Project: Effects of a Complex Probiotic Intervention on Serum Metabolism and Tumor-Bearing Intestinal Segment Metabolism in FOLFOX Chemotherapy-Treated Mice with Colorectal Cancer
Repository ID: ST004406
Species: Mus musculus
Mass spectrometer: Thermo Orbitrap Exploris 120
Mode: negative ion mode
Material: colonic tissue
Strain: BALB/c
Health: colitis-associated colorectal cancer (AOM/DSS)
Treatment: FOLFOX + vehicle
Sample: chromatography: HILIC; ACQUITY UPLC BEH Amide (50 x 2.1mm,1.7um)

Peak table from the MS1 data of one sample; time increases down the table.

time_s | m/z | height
195 | 278.928 | 7.4e5
195 | 294.028 | 6.2e5
195 | 191.019 | 5.4e5
195 | 236.918 | 3.6e5
195 | 379.879 | 1.8e5
195 | 220.886 | 1.8e5
195 | 478.982 | 1.6e5
195 | 294.959 | 1.5e5
195 | 556.885 | 1.3e5
196 | 145.061 | 8.9e5
196 | 360.931 | 4.8e5
196 | 236.004 | 4.3e5
196 | 458.908 | 2.3e5
196 | 381.006 | 1.7e5
196 | 416.898 | 1.6e5
196 | 238.993 | 1.4e5
197 | 254.015 | 1.3e6
197 | 262.954 | 1.0e6
197 | 187.097 | 9.5e5
197 | 344.957 | 8.1e5
197 | 360.988 | 5.7e5
197 | 108.012 | 5.5e5
197 | 415.230 | 5.4e5
197 | 442.934 | 4.2e5
197 | 165.019 | 3.6e5
197 | 220.944 | 2.8e5
197 | 278.985 | 2.7e5
197 | 463.009 | 1.5e5
197 | 209.045 | 1.3e5
198 | 590.965 | 6.5e5
198 | 672.968 | 4.5e5
198 | 442.991 | 4.4e5
198 | 193.035 | 3.4e5
198 | 524.994 | 3.3e5
198 | 130.050 | 3.0e5
198 | 216.098 | 2.1e5
198 | 604.018 | 9.5e5
198 | 374.040 | 7.7e5
198 | 522.015 | 7.6e5
198 | 456.043 | 7.5e5
198 | 601.485 | 4.9e5
198 | 199.069 | 3.5e5
198 | 622.913 | 3.3e5
198 | 344.653 | 3.2e5
198 | 88.036 | 2.8e5
198 | 352.944 | 2.3e5
198 | 556.942 | 1.6e5
199 | 498.054 | 1.4e6
199 | 252.045 | 1.2e6
199 | 545.970 | 1.1e6
199 | 606.968 | 1.1e6
199 | 639.954 | 9.7e5
199 | 647.970 | 9.2e5
199 | 580.057 | 7.4e5
199 | 692.935 | 6.8e5
199 | 686.020 | 6.6e5
199 | 173.017 | 6.1e5
199 | 802.951 | 5.3e5
199 | 774.939 | 5.0e5
199 | 538.046 | 4.9e5
199 | 662.059 | 4.1e5
199 | 546.472 | 3.6e5
199 | 512.985 | 3.6e5
199 | 566.468 | 3.5e5
199 | 740.974 | 2.8e5
200 | 591.022 | 1.7e6
200 | 586.972 | 1.6e6
200 | 762.958 | 1.5e6
200 | 615.992 | 1.5e6
200 | 627.973 | 1.4e6
200 | 696.987 | 1.3e6
200 | 903.002 | 1.3e6
200 | 668.975 | 1.3e6
200 | 844.961 | 1.2e6
200 | 709.976 | 1.2e6
200 | 697.994 | 1.1e6
200 | 373.009 | 1.1e6
200 | 926.963 | 1.1e6
200 | 721.956 | 1.0e6
200 | 778.990 | 9.0e5
200 | 750.978 | 8.7e5
200 | 594.987 | 8.1e5
200 | 553.985 | 8.1e5
200 | 291.006 | 8.1e5
200 | 533.988 | 7.4e5
200 | 688.972 | 6.6e5
200 | 455.011 | 6.1e5
200 | 985.005 | 5.5e5
200 | 587.473 | 5.5e5
200 | 803.959 | 5.4e5
200 | 798.483 | 5.4e5
200 | 402.998 | 5.4e5
200 | 868.922 | 5.4e5
200 | 791.980 | 5.3e5
200 | 950.925 | 5.0e5
200 | 616.494 | 5.0e5
200 | 856.942 | 4.8e5
200 | 884.953 | 4.7e5
200 | 1008.967 | 4.7e5
200 | 733.937 | 4.5e5
